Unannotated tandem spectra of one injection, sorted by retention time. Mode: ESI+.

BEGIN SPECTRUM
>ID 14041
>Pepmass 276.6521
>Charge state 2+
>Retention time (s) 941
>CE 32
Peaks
314.0258 [100]
256.0085 [83]
57.0702 [61]
71.0855 [54]
104.1071 [52]
150.0495 [52]
235.1692 [50]
240.1013 [44]
312.0236 [44]
267.6462 [43]
END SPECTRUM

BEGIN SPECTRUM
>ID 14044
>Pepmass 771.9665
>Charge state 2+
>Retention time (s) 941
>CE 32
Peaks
184.0736 [100]
496.3426 [72]
478.3287 [19]
497.3456 [17]
552.2604 [14]
1047.5956 [11]
550.2593 [10]
655.3613 [8]
282.0103 [8]
653.3614 [8]
END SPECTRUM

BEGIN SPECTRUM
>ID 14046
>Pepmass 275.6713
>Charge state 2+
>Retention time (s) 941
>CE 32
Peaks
256.0029 [100]
312.0280 [80]
237.9916 [68]
149.5487 [66]
57.0702 [44]
104.1070 [42]
140.5443 [40]
95.0853 [36]
71.0855 [36]
156.0201 [33]
END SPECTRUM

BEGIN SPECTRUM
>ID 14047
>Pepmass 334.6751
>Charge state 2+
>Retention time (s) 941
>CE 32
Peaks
99.0806 [100]
478.3300 [95]
161.0108 [68]
173.0108 [46]
86.0965 [42]
240.0989 [37]
184.0734 [37]
104.1062 [34]
479.3271 [27]
314.0255 [26]
END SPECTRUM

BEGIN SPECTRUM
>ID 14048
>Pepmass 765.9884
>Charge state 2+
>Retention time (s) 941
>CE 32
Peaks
518.3223 [100]
459.2482 [88]
478.3285 [17]
519.3267 [15]
146.9818 [15]
184.0727 [13]
313.2744 [12]
598.8954 [9]
1013.6487 [9]
496.3380 [8]
END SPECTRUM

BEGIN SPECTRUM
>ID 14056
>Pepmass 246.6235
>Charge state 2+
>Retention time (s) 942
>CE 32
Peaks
449.1977 [100]
136.9318 [46]
154.9415 [35]
210.9690 [34]
192.9581 [22]
233.0441 [20]
431.1851 [18]
219.0271 [16]
450.1967 [14]
213.9567 [14]
END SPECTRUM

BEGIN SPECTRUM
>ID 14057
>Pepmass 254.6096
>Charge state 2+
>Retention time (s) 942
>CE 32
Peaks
213.9565 [100]
269.9825 [25]
57.0702 [25]
195.9450 [20]
71.0855 [19]
95.0856 [18]
212.9592 [18]
226.9408 [17]
213.0059 [16]
241.0389 [15]
END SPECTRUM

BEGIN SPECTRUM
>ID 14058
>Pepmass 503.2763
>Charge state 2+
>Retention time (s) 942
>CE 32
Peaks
184.0735 [100]
104.1070 [99]
271.9825 [84]
496.3397 [60]
510.2124 [46]
215.9568 [32]
213.9471 [21]
478.3286 [18]
497.3430 [17]
313.2737 [16]
END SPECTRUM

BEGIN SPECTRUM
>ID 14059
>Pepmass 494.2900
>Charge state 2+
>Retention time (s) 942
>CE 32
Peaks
104.1070 [100]
449.1971 [78]
463.7637 [65]
184.0734 [59]
472.7684 [52]
496.3403 [31]
464.2659 [24]
473.2713 [23]
478.3330 [23]
136.9311 [20]
END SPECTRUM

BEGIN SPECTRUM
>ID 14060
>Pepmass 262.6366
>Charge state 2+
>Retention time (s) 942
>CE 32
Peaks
449.1975 [100]
136.9312 [30]
210.9682 [21]
154.9417 [21]
431.1869 [21]
450.2005 [17]
192.9575 [15]
228.9781 [8]
463.2107 [6]
172.9526 [6]
END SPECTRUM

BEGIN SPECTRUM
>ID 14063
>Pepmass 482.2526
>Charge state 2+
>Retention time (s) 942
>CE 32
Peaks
271.9830 [100]
313.2737 [78]
510.2129 [53]
215.9569 [40]
341.2955 [25]
213.9471 [25]
340.2933 [25]
314.2773 [17]
269.9769 [16]
511.2140 [13]
END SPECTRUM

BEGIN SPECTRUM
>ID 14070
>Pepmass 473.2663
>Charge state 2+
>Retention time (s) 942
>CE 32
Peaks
449.1978 [100]
823.4209 [87]
585.1906 [72]
841.4287 [59]
290.9342 [54]
313.2737 [39]
529.1633 [32]
136.9310 [32]
824.4274 [31]
431.1865 [25]
END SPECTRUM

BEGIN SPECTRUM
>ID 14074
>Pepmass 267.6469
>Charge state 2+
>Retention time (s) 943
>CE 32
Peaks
213.9564 [100]
148.5322 [85]
157.5375 [64]
267.6465 [56]
195.9447 [40]
269.9828 [36]
95.0859 [35]
57.0700 [29]
226.9387 [27]
81.0699 [26]
END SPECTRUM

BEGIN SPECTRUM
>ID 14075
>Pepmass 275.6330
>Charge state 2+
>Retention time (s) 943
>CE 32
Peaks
475.2111 [100]
107.0704 [93]
89.0596 [72]
57.0701 [61]
219.9488 [53]
71.0856 [47]
256.0029 [41]
217.9383 [39]
220.8806 [34]
136.9311 [32]
END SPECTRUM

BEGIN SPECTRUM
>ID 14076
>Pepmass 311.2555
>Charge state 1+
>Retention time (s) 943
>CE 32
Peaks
225.0426 [100]
71.0857 [69]
57.0705 [67]
95.0857 [65]
81.0702 [57]
241.0365 [54]
86.0962 [51]
296.9130 [50]
73.0467 [49]
67.0539 [48]
END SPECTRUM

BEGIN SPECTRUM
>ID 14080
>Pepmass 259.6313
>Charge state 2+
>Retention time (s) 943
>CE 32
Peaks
475.2130 [100]
245.0505 [68]
215.0404 [58]
457.2036 [52]
136.9310 [43]
175.1123 [32]
154.9416 [31]
210.9677 [27]
213.9606 [23]
321.2096 [22]
END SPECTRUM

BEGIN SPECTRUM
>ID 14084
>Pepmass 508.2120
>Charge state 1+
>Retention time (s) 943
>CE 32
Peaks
213.9565 [100]
269.9825 [70]
195.9461 [26]
226.9394 [12]
251.9702 [9]
104.1073 [8]
339.2895 [7]
340.2940 [4]
170.9137 [4]
212.9587 [4]
END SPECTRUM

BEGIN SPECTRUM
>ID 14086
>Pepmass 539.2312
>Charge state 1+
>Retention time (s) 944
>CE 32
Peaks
451.1762 [100]
268.9771 [85]
273.9786 [74]
274.9832 [47]
212.9501 [44]
478.1754 [44]
195.9467 [38]
217.9520 [33]
434.1754 [30]
507.2067 [24]
END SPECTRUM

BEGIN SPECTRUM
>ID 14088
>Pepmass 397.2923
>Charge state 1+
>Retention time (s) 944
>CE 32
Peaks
397.2944 [100]
80.9481 [1]
142.9388 [1]
63.9209 [1]
END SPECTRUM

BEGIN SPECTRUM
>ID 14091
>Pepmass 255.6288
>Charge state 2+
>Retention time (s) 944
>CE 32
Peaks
196.9569 [100]
186.9361 [47]
84.9602 [46]
168.9264 [43]
241.9927 [32]
222.9943 [28]
203.9393 [26]
80.9479 [26]
213.0108 [25]
166.9460 [24]
END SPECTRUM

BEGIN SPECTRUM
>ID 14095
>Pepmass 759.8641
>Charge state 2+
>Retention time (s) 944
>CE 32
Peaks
598.8910 [100]
599.8918 [31]
439.9156 [22]
757.8671 [18]
596.8973 [15]
920.8343 [12]
435.9217 [12]
453.9291 [11]
405.8746 [11]
597.9011 [9]
END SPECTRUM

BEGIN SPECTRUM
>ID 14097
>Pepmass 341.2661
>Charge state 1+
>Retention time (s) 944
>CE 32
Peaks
341.2661 [100]
END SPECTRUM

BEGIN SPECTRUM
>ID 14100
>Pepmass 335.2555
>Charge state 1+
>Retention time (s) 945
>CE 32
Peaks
335.2545 [100]
303.1375 [5]
91.0542 [4]
216.8713 [4]
317.2066 [2]
86.0964 [2]
80.9479 [2]
304.9392 [2]
END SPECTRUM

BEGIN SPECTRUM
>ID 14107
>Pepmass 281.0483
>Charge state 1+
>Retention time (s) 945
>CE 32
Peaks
95.0856 [100]
226.8922 [72]
208.8830 [71]
180.8886 [70]
81.0706 [67]
281.0481 [65]
165.0934 [55]
238.8950 [54]
57.0701 [53]
67.0546 [49]
END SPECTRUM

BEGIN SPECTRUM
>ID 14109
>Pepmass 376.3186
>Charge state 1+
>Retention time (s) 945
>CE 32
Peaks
376.3195 [100]
348.4142 [2]
80.9475 [2]
302.8066 [1]
279.9572 [1]
94.0727 [1]
88.9452 [1]
END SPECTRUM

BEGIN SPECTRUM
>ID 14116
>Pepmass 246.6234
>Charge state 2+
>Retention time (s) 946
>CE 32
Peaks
219.0277 [100]
233.0435 [90]
183.9127 [61]
201.0167 [49]
215.0894 [32]
157.0871 [30]
203.0314 [30]
217.9537 [27]
213.9591 [27]
189.0170 [26]
END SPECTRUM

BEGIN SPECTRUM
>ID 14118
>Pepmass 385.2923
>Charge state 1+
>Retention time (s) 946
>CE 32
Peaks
385.2927 [100]
80.9479 [1]
END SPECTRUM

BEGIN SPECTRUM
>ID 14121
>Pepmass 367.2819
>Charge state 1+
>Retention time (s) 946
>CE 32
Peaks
367.2817 [100]
80.9478 [5]
338.9313 [5]
271.3355 [2]
128.0320 [2]
220.8667 [2]
END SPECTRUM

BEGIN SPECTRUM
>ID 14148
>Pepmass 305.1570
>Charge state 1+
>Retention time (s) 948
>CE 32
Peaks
305.1588 [100]
220.8839 [51]
218.8686 [39]
202.8734 [30]
201.8653 [15]
290.9625 [15]
219.8753 [14]
203.8793 [11]
67.9348 [9]
234.9003 [7]
END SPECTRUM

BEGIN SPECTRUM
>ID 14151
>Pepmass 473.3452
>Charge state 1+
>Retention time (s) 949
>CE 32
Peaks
473.3458 [100]
80.9474 [1]
77.9397 [1]
END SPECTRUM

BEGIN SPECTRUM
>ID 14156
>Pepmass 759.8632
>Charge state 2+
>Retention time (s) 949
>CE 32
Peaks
598.8909 [100]
599.8918 [36]
439.9152 [24]
757.8650 [17]
600.8914 [13]
405.8737 [12]
920.8356 [12]
453.9287 [12]
435.9216 [10]
596.8962 [8]
END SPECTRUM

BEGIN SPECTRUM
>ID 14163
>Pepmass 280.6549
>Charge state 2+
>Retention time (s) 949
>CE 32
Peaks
280.6549 [100]
148.5323 [83]
157.5378 [60]
184.0736 [32]
129.5246 [27]
104.1072 [26]
240.0992 [20]
271.6489 [19]
321.2103 [16]
112.9911 [15]
END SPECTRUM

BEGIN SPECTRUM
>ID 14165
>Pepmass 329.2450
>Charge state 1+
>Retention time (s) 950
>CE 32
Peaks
329.2461 [100]
98.9842 [32]
174.9919 [6]
176.9906 [3]
294.9573 [2]
282.9367 [2]
80.9483 [2]
82.9449 [1]
300.9463 [1]
190.8750 [1]
END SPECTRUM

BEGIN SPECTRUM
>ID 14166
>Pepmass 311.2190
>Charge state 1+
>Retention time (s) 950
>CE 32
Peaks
225.0445 [100]
279.2316 [70]
104.1076 [69]
69.0699 [67]
86.0962 [61]
81.0702 [60]
252.9562 [57]
95.0858 [52]
73.0471 [51]
196.9297 [50]
END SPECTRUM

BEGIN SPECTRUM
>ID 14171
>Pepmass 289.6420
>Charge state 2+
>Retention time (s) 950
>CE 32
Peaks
240.0994 [100]
184.0733 [39]
104.1071 [32]
86.0964 [25]
314.0290 [22]
256.0244 [17]
125.0002 [14]
181.0234 [12]
95.0856 [11]
69.0699 [10]
END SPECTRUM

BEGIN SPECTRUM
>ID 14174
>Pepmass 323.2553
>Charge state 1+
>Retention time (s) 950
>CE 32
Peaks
208.8832 [100]
308.9350 [75]
190.8731 [40]
72.9372 [28]
218.8719 [25]
206.8683 [24]
220.8837 [20]
290.9253 [18]
102.9482 [16]
84.9377 [16]
END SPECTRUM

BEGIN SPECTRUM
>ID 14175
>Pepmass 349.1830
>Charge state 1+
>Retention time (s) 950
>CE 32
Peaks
349.1823 [100]
272.9811 [8]
302.9471 [4]
320.9568 [3]
218.8880 [3]
216.8731 [3]
139.0149 [3]
200.8764 [2]
105.0328 [2]
240.0947 [2]
END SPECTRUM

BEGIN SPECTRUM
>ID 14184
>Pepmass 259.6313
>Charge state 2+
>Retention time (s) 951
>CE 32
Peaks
475.2128 [100]
245.0511 [62]
215.0401 [48]
457.2019 [42]
136.9314 [37]
210.9684 [25]
154.9419 [23]
476.2152 [20]
192.9576 [18]
321.2076 [17]
END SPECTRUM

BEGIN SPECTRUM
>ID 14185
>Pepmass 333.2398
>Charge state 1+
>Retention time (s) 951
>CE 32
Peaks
333.2424 [100]
218.8679 [31]
220.8849 [16]
202.8746 [8]
270.9667 [7]
219.8723 [6]
57.0705 [5]
67.9351 [4]
216.8865 [4]
END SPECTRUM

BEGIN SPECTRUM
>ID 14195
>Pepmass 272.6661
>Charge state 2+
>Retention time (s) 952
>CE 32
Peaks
215.9567 [100]
220.8841 [68]
213.9413 [65]
218.8687 [39]
216.9548 [33]
202.8734 [30]
185.9464 [17]
219.8766 [16]
201.8662 [15]
67.9348 [14]
END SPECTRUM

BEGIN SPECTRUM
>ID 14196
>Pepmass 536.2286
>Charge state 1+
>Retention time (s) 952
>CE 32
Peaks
271.9829 [100]
215.9567 [54]
475.1751 [43]
213.9406 [31]
228.9407 [25]
536.2224 [21]
321.0011 [10]
269.9672 [9]
185.9465 [7]
181.0531 [7]
END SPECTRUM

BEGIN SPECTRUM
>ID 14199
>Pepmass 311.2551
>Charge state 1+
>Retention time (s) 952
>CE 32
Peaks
225.0435 [100]
81.0707 [69]
95.0856 [66]
218.8678 [63]
71.0859 [60]
121.1015 [59]
294.9565 [57]
252.9555 [55]
91.0576 [54]
190.8746 [50]
END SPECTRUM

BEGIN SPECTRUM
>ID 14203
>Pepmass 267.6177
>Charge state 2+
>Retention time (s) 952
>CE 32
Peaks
213.9560 [100]
473.1764 [52]
226.9408 [38]
269.9815 [34]
195.9459 [34]
417.1473 [24]
491.1839 [20]
208.9286 [20]
95.0857 [19]
170.9133 [19]
END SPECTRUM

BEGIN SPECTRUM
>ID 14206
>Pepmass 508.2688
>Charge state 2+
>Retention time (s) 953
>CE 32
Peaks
339.2889 [100]
271.9830 [64]
475.1761 [52]
536.2285 [48]
215.9574 [30]
340.2919 [27]
476.1749 [24]
473.1767 [20]
123.0244 [17]
213.9455 [17]
END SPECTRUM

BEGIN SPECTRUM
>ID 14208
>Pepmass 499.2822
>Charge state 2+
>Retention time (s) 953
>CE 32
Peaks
475.2131 [100]
457.2020 [40]
875.4505 [39]
893.4561 [21]
611.2003 [20]
476.2171 [18]
210.9696 [17]
876.4514 [15]
339.2921 [14]
136.9321 [12]
END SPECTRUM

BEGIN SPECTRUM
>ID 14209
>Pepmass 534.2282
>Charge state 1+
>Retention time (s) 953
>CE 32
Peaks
473.1745 [100]
213.9562 [70]
491.1869 [43]
269.9824 [37]
226.9403 [33]
471.1592 [26]
195.9467 [22]
534.2226 [19]
208.9289 [18]
337.1849 [14]
END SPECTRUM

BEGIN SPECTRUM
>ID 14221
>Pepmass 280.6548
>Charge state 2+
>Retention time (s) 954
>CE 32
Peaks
280.6551 [100]
148.5321 [90]
157.5381 [80]
299.0595 [79]
150.0268 [52]
149.0244 [49]
95.0855 [48]
238.8922 [41]
184.0733 [36]
208.8816 [35]
END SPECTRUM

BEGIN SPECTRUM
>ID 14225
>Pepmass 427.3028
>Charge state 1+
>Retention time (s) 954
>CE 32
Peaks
315.1196 [100]
167.1054 [41]
301.1407 [17]
189.0169 [9]
END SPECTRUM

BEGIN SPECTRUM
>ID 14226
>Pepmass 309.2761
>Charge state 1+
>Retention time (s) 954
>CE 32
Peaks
208.8830 [100]
190.8741 [48]
294.9619 [45]
72.9376 [41]
206.8681 [30]
262.8944 [25]
236.8798 [20]
191.8838 [19]
80.9480 [16]
218.8675 [16]
END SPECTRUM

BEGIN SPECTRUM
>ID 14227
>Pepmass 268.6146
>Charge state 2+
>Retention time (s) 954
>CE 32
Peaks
271.9814 [100]
215.9583 [80]
216.9550 [56]
57.0702 [51]
213.9440 [47]
71.0856 [39]
200.8954 [38]
80.9479 [35]
108.9591 [34]
95.0854 [33]
END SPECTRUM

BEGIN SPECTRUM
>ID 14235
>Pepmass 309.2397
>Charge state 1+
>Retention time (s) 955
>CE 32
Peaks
208.8835 [100]
72.9368 [45]
190.8733 [43]
262.8890 [40]
294.9563 [29]
206.8695 [28]
224.8788 [21]
236.8792 [19]
80.9480 [19]
191.8789 [18]
END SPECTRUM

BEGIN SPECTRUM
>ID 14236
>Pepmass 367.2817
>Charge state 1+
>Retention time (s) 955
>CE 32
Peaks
338.9316 [100]
80.9480 [85]
83.0853 [70]
81.0699 [61]
69.0700 [54]
95.0863 [51]
302.7815 [43]
67.0547 [39]
97.1006 [35]
100.9457 [35]
END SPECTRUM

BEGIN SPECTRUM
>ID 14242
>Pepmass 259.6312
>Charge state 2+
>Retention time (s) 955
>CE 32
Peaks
245.0504 [100]
215.0401 [88]
213.9594 [24]
219.8747 [23]
185.0309 [18]
246.0508 [17]
185.9275 [16]
203.9392 [15]
212.9467 [14]
218.8708 [13]
END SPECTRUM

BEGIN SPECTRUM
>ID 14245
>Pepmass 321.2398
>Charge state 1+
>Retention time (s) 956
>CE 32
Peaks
222.8830 [100]
306.9421 [74]
220.8736 [58]
204.8732 [56]
206.8904 [54]
289.1778 [47]
80.9479 [44]
234.8941 [30]
130.0682 [29]
175.0077 [27]
END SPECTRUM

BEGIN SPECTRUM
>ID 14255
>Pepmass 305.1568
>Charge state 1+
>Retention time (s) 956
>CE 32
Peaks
305.1578 [100]
220.8838 [46]
218.8683 [39]
202.8733 [30]
219.8740 [14]
201.8658 [13]
290.9630 [12]
67.9350 [12]
203.8798 [10]
234.8998 [7]
END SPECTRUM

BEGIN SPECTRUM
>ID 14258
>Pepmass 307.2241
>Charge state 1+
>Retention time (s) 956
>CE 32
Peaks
220.8840 [100]
202.8743 [59]
222.8848 [55]
278.8523 [39]
221.8813 [36]
204.8711 [30]
80.9479 [26]
218.8723 [23]
102.9489 [22]
51.9404 [22]
END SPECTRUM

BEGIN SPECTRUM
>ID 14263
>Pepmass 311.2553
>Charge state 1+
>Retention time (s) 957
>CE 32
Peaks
279.1079 [100]
293.2243 [87]
225.0446 [82]
80.9479 [66]
81.0698 [54]
161.0955 [53]
241.0365 [46]
95.0856 [45]
282.8459 [43]
109.1019 [41]
END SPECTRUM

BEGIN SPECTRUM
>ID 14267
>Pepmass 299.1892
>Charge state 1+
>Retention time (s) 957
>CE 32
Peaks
285.1737 [100]
267.1636 [25]
299.1921 [13]
56.9652 [3]
END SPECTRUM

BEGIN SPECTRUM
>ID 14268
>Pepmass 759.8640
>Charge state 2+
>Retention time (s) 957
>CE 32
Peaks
598.8909 [100]
599.8923 [29]
439.9152 [25]
757.8668 [18]
596.8952 [17]
920.8330 [11]
405.8758 [11]
453.9267 [10]
435.9202 [10]
600.8932 [8]
END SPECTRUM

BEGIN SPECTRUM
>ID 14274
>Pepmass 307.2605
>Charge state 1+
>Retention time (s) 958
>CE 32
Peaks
220.8836 [100]
222.8841 [83]
202.8721 [82]
221.8811 [52]
218.8704 [50]
204.8733 [46]
203.8737 [34]
278.8508 [27]
219.8701 [25]
51.9403 [23]
END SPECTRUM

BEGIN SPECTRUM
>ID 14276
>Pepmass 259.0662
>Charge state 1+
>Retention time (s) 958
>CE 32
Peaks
245.0501 [100]
215.0402 [88]
185.0299 [34]
218.8680 [15]
227.0515 [13]
197.0306 [12]
167.0188 [11]
219.8761 [10]
212.9460 [9]
201.0263 [9]
END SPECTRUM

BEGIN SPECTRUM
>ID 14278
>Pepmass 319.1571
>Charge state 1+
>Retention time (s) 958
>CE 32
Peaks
220.8841 [100]
218.8681 [67]
202.8738 [62]
304.9422 [32]
219.8744 [17]
84.9376 [17]
203.8793 [17]
201.8647 [16]
234.8995 [14]
67.9350 [13]
END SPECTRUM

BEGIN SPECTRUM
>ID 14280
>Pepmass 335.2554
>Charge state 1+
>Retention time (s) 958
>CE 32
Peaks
335.2529 [100]
149.0235 [12]
303.1430 [12]
216.8741 [5]
91.0546 [4]
299.2063 [4]
218.8903 [3]
113.9601 [3]
END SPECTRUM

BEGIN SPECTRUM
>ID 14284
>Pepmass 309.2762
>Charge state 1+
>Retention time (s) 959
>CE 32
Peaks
309.2769 [100]
208.8837 [30]
190.8742 [15]
294.9633 [13]
206.8672 [12]
72.9374 [12]
262.8961 [12]
224.8804 [7]
84.9379 [6]
236.8808 [5]
END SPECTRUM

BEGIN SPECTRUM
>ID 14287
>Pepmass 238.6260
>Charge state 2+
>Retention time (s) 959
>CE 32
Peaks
433.2034 [100]
136.9317 [58]
415.1898 [43]
154.9414 [36]
225.0464 [21]
434.2064 [21]
224.0645 [20]
451.2178 [12]
224.9549 [11]
89.0593 [10]
END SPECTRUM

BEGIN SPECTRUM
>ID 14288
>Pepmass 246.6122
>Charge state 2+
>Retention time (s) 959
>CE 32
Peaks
233.0444 [100]
226.9402 [94]
219.0273 [80]
170.9142 [66]
157.0861 [65]
201.0162 [54]
449.1744 [51]
215.0893 [44]
431.1689 [42]
213.9577 [40]
END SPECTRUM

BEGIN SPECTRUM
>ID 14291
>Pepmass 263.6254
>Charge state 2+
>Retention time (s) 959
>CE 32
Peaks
450.1725 [100]
95.0858 [52]
226.9420 [42]
81.0696 [40]
181.0532 [39]
216.9557 [37]
245.2269 [35]
109.1014 [35]
229.9372 [34]
83.0856 [32]
END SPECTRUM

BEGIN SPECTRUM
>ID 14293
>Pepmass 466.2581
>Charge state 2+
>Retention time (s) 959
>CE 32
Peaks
494.2177 [100]
266.2847 [71]
284.2945 [44]
198.0527 [43]
438.3031 [41]
226.0117 [40]
407.9733 [39]
364.9358 [29]
495.2206 [26]
271.9829 [26]
END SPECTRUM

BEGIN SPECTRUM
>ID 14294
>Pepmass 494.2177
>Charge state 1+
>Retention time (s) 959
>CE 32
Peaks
494.2169 [100]
228.9409 [79]
213.9408 [30]
250.9615 [25]
269.9662 [14]
264.9769 [14]
238.9604 [12]
215.9579 [10]
185.9461 [10]
434.1743 [10]
END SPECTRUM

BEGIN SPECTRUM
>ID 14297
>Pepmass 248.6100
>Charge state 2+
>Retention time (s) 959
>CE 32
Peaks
159.0653 [100]
220.4436 [73]
99.0804 [73]
227.4519 [62]
163.0379 [44]
202.9889 [43]
188.9692 [43]
202.8955 [34]
217.0163 [32]
188.0244 [29]
END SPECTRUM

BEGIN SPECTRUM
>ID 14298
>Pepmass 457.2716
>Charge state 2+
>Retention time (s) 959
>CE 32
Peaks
284.2938 [100]
433.2056 [81]
266.2831 [81]
587.2099 [42]
136.9320 [42]
210.9684 [39]
301.1433 [36]
425.2285 [30]
154.9424 [28]
346.9642 [28]
END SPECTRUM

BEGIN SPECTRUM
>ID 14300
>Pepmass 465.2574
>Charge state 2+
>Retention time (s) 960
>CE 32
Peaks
433.2034 [100]
266.2842 [40]
284.2947 [38]
436.1933 [26]
492.2121 [24]
415.1930 [23]
136.9317 [18]
362.9330 [16]
405.9742 [16]
438.2974 [14]
END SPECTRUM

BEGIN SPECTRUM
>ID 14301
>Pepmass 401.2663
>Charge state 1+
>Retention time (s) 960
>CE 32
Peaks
311.2938 [100]
312.2986 [53]
95.0867 [21]
158.9665 [14]
END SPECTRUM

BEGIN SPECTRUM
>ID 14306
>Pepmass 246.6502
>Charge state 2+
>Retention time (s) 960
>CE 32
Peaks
233.0435 [100]
219.0268 [88]
201.0158 [54]
183.9127 [47]
157.0874 [45]
215.0888 [41]
203.0324 [32]
215.0331 [30]
226.9415 [24]
189.0173 [22]
END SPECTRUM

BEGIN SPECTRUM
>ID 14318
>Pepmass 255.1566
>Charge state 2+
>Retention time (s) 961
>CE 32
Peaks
255.1568 [100]
80.9480 [71]
433.2009 [47]
241.0466 [41]
84.9599 [38]
196.9568 [29]
222.9958 [25]
213.0101 [23]
208.9775 [22]
257.0304 [17]
END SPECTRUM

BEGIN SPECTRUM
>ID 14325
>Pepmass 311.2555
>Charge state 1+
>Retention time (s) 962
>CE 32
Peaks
225.0440 [100]
72.9375 [67]
309.1516 [65]
109.1003 [59]
208.8846 [55]
85.1008 [53]
218.8688 [53]
97.1008 [50]
296.9151 [50]
73.0472 [50]
END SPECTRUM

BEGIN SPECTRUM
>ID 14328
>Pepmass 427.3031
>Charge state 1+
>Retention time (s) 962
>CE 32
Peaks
427.3051 [100]
188.9446 [1]
301.1417 [1]
189.0160 [1]
END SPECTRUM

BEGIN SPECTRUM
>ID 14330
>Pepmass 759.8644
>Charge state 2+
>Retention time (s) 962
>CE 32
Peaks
598.8912 [100]
599.8922 [29]
439.9158 [26]
757.8654 [20]
596.8965 [17]
405.8749 [11]
920.8322 [11]
453.9290 [11]
435.9218 [11]
597.9030 [8]
END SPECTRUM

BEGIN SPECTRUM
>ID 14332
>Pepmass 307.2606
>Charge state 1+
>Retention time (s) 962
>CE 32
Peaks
307.2566 [100]
220.8842 [57]
222.8833 [36]
202.8735 [33]
218.8671 [29]
204.8733 [27]
219.8727 [18]
67.9349 [15]
242.9037 [14]
221.8783 [14]
END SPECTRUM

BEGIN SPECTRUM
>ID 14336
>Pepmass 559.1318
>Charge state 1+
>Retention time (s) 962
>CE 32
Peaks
559.1282 [100]
439.3369 [2]
80.9478 [2]
142.9386 [2]
END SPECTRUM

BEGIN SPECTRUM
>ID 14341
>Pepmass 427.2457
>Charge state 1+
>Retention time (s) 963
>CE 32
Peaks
188.9441 [100]
END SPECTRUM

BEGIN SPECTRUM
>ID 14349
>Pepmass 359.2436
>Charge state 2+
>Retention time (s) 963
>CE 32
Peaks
241.0219 [100]
240.1296 [73]
405.2148 [55]
57.0702 [51]
71.0856 [43]
95.0857 [43]
208.9954 [38]
85.1013 [29]
109.1014 [26]
239.2365 [23]
END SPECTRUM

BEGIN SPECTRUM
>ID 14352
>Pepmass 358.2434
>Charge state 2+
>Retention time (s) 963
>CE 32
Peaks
403.2142 [100]
239.0214 [54]
57.0702 [46]
164.9848 [41]
311.1674 [39]
71.0858 [38]
95.0856 [36]
85.1013 [25]
109.1016 [23]
459.2396 [23]
END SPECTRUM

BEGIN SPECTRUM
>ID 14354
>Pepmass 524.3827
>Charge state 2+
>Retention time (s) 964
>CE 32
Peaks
359.2444 [100]
240.1294 [77]
241.0215 [60]
359.7445 [41]
405.2141 [34]
95.0857 [27]
479.2492 [24]
239.2368 [24]
240.6303 [22]
358.7456 [21]
END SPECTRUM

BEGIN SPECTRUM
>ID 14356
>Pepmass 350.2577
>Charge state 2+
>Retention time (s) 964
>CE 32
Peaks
112.0282 [100]
231.1431 [70]
350.2583 [57]
223.0489 [20]
131.0018 [19]
231.6442 [14]
295.1942 [13]
387.2418 [9]
313.2040 [9]
57.0701 [8]
END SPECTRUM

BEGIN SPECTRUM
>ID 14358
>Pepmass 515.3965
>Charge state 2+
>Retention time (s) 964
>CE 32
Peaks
350.2574 [100]
112.0281 [58]
231.1429 [46]
350.7588 [30]
223.0490 [14]
131.0017 [9]
295.1942 [7]
231.6447 [7]
387.2423 [7]
313.2036 [5]
END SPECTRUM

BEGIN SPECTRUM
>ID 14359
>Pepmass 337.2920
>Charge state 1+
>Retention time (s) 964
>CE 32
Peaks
337.2896 [100]
99.0629 [10]
81.0524 [2]
263.2563 [2]
218.8674 [1]
63.0422 [1]
202.8742 [1]
END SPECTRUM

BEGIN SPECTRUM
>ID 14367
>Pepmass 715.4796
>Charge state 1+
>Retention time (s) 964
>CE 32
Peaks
329.1775 [100]
313.2736 [79]
385.2032 [52]
311.1672 [51]
403.2133 [35]
146.9740 [25]
309.1511 [24]
347.1887 [16]
314.2769 [15]
164.9849 [13]
END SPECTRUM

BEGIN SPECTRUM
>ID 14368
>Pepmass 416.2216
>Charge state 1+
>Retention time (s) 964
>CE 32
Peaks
314.2082 [100]
296.1976 [52]
55.9348 [28]
313.2058 [25]
72.9371 [21]
90.9477 [19]
370.2341 [17]
71.9292 [13]
295.1943 [13]
128.9629 [13]
END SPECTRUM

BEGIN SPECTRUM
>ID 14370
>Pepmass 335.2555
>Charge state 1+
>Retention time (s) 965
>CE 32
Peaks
335.2556 [100]
303.1429 [1]
91.0539 [1]
303.2289 [1]
END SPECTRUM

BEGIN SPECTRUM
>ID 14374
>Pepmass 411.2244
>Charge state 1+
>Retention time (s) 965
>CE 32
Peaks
80.9479 [100]
302.7971 [3]
END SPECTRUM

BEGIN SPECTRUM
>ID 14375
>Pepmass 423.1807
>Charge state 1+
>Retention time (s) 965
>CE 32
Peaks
184.9504 [100]
166.9848 [8]
202.9597 [2]
148.9742 [2]
183.9522 [2]
END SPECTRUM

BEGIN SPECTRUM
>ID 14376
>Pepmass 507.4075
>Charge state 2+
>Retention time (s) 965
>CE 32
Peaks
366.3077 [100]
342.2705 [59]
80.9480 [48]
82.9449 [40]
324.3277 [35]
104.1073 [28]
178.9023 [27]
223.1547 [24]
342.7701 [23]
207.0726 [22]
END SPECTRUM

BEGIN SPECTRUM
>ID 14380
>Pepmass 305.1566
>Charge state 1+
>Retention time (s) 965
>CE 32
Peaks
305.1589 [100]
220.8840 [52]
218.8680 [38]
202.8734 [31]
219.8740 [14]
290.9613 [13]
201.8653 [12]
67.9350 [11]
203.8790 [9]
234.9003 [8]
END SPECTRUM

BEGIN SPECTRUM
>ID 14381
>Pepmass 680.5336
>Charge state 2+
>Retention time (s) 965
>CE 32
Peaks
298.3104 [100]
102.0914 [16]
302.7733 [4]
170.1232 [3]
1000.3975 [3]
1117.3240 [3]
179.1422 [2]
END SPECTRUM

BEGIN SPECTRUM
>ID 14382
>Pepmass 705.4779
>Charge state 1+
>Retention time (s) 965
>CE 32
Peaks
355.1894 [100]
184.0764 [91]
80.9479 [78]
240.0788 [63]
END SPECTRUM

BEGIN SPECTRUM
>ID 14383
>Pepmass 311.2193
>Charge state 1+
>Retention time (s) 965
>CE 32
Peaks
225.0442 [100]
309.1508 [89]
208.8835 [50]
241.0438 [48]
95.0856 [37]
80.9480 [35]
307.1374 [35]
57.0706 [33]
81.0700 [33]
264.8782 [31]
END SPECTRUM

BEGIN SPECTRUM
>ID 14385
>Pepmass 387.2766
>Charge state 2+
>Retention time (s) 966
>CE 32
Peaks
75.0442 [100]
80.9483 [78]
57.0341 [70]
131.0707 [70]
209.0846 [64]
239.2388 [64]
331.1788 [59]
95.0856 [49]
57.0702 [43]
355.0700 [41]
END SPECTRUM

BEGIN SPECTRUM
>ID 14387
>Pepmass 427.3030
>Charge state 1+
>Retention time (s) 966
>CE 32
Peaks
427.3063 [100]
324.3281 [11]
417.8111 [4]
96.7767 [4]
END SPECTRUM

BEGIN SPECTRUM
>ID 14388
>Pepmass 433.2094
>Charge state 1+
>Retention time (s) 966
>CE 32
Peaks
194.9799 [100]
166.9853 [33]
150.9901 [31]
387.2048 [28]
313.2748 [13]
148.9752 [12]
209.0820 [12]
247.0474 [11]
134.9569 [9]
174.9900 [7]
END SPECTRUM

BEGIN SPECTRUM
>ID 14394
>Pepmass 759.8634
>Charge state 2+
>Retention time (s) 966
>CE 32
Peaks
598.8913 [100]
599.8922 [37]
439.9161 [28]
757.8692 [20]
405.8752 [11]
600.8922 [11]
920.8348 [11]
453.9299 [10]
435.9197 [9]
596.8989 [8]
END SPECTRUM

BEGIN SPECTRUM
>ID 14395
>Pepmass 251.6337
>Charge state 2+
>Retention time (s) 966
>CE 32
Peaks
459.2174 [100]
441.2073 [92]
136.9313 [61]
154.9418 [54]
173.0106 [42]
98.9844 [40]
172.9539 [23]
442.2158 [21]
161.0117 [20]
460.2214 [17]
END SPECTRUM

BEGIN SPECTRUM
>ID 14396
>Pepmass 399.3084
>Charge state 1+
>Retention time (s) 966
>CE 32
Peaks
399.3096 [100]
161.0301 [2]
80.9478 [1]
END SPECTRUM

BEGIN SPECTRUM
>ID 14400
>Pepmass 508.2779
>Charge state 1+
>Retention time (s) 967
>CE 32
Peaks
447.2245 [100]
508.2761 [70]
167.9798 [62]
124.9376 [20]
62.9819 [4]
465.2328 [3]
185.9892 [3]
204.0015 [2]
142.9482 [2]
END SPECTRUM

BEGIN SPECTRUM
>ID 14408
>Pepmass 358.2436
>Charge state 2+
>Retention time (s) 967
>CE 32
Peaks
269.2496 [100]
203.8741 [52]
315.9682 [50]
302.8200 [50]
80.9478 [46]
123.6139 [43]
89.7342 [38]
67.3476 [37]
END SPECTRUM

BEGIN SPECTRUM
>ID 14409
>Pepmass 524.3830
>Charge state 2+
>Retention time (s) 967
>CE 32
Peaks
184.0734 [100]
86.0965 [5]
124.9999 [3]
END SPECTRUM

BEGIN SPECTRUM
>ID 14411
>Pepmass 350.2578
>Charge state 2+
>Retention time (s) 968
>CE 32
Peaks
322.9556 [100]
304.9417 [88]
202.8736 [63]
218.8677 [49]
220.8849 [47]
80.9484 [13]
286.9337 [13]
274.9832 [13]
258.8634 [13]
340.9648 [10]
END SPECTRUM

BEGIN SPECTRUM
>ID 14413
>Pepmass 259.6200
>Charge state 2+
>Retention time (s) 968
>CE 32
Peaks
245.0509 [100]
215.0400 [83]
213.9579 [45]
195.9458 [35]
226.9404 [26]
95.0855 [26]
219.8761 [25]
251.9730 [22]
239.9719 [19]
81.0701 [19]
END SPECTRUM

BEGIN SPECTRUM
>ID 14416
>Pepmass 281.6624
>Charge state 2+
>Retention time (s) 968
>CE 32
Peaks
250.1779 [100]
299.0642 [32]
240.1012 [30]
341.2336 [29]
95.0856 [26]
184.0736 [23]
129.5239 [18]
148.5325 [18]
226.8932 [18]
109.1008 [17]
END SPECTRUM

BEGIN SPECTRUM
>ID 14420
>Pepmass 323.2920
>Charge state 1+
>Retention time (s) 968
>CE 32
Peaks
208.8834 [100]
308.9345 [72]
190.8733 [46]
72.9371 [33]
218.8648 [23]
206.8681 [23]
84.9380 [22]
220.8852 [19]
209.8856 [17]
290.9264 [15]
END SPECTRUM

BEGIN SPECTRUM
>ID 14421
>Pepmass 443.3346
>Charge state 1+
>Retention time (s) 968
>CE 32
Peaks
443.3343 [100]
176.9920 [28]
80.9480 [4]
120.9679 [4]
302.8068 [3]
385.8347 [3]
352.8551 [2]
133.9124 [2]
333.1104 [2]
END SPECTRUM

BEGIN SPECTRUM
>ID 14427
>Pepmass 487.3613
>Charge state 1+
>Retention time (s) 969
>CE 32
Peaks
487.3664 [100]
444.2561 [73]
176.9923 [23]
146.9820 [8]
443.2511 [7]
426.2459 [7]
145.9982 [7]
195.0020 [5]
80.9475 [4]
341.3034 [3]
END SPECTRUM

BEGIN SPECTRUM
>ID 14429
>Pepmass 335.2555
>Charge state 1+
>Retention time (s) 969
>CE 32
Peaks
335.2561 [100]
303.1453 [5]
216.8763 [3]
91.0546 [3]
218.8941 [2]
288.9702 [2]
80.9484 [1]
END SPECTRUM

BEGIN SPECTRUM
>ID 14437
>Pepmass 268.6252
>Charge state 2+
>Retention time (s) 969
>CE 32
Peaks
254.0928 [100]
95.0859 [84]
200.8976 [71]
108.9601 [60]
81.0706 [59]
109.1021 [54]
237.0746 [53]
83.0855 [52]
216.8920 [50]
69.0701 [49]
END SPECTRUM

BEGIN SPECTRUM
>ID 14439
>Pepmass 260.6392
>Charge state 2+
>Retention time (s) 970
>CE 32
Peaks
246.0522 [100]
219.8758 [94]
216.0418 [82]
220.8811 [70]
247.0480 [59]
201.8642 [55]
217.0375 [48]
215.0391 [34]
82.9450 [34]
65.2789 [28]
END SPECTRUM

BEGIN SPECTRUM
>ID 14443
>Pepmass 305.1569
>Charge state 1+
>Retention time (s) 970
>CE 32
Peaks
305.1578 [100]
220.8838 [27]
218.8683 [23]
202.8731 [17]
201.8670 [7]
219.8740 [7]
290.9626 [7]
67.9349 [6]
234.8979 [5]
203.8781 [5]
END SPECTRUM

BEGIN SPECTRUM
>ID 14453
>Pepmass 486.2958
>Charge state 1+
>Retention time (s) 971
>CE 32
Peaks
443.2527 [100]
156.0995 [64]
313.9611 [49]
412.2055 [44]
186.0024 [37]
END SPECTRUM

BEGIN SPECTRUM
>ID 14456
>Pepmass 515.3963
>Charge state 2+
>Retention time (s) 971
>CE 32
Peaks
350.2576 [100]
350.7591 [31]
231.1431 [22]
295.1941 [14]
131.0016 [11]
112.0282 [10]
387.2417 [8]
223.0493 [8]
313.2047 [6]
231.6445 [4]
END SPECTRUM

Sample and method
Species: Homo sapiens
Mass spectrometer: Thermo Q Exactive HF-X Orbitrap
Preparation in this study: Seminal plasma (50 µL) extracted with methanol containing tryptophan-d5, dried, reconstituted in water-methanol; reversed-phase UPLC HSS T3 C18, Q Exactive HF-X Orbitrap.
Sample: birth outcome: Not-live birth; material: seminal plasma; clinical group: low semen quality; seminal quality: LSQ; chromatography: Reversed phase; Acquity UPLC HSS T3 C18 (100 x 2.1mm, 1.8um)
Project: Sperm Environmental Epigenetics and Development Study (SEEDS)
